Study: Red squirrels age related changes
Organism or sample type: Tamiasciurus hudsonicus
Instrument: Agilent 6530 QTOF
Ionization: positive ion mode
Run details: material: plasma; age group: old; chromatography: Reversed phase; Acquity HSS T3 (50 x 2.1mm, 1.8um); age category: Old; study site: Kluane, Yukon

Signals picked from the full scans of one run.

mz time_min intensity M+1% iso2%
403.211 16.15 6.5e3 - -
355.226 16.15 5.2e3 25 -
312.188 16.16 5.4e3 - -
197.153 16.17 3.9e3 - -
281.173 16.19 1.1e4 - -
451.200 16.22 4.1e3 - -
249.148 16.23 6.2e3 - -
375.215 16.23 3.9e3 - -
235.165 16.24 4.3e3 20 -
349.203 16.28 5.7e3 25 -
245.117 16.28 4.4e3 - -
427.267 16.28 5.0e3 26 -
142.966 16.33 5.1e3 - -
182.985 16.35 9.5e3 - -
421.269 16.36 5.1e3 - -
515.297 16.37 5.1e3 30 -
347.187 16.39 7.0e3 25 -
384.274 16.45 4.6e3 - -
590.310 16.47 1.4e4 32 -
357.205 16.47 9.6e3 26 -
317.211 16.48 9.2e3 26 -
126.978 16.48 7.5e3 - -
427.266 16.53 5.5e3 32 -
584.356 16.54 4.4e3 - -
419.208 16.54 4.2e3 - -
211.132 16.54 3.9e3 - -
478.259 16.55 3.9e3 50 -
193.122 16.57 4.0e3 - -
330.263 16.57 3.8e3 - -
126.979 16.58 7.5e3 - -
199.095 16.58 4.3e3 28 -
403.211 16.58 4.1e3 - -
347.188 16.59 5.7e3 - -
568.325 16.60 6.1e3 30 17
351.215 16.60 4.7e3 - -
451.231 16.61 1.2e4 26 14
409.164 16.64 2.2e4 26 -
387.182 16.64 1.4e4 24 -
404.208 16.64 7.7e3 - -
247.132 16.67 6.1e3 - -
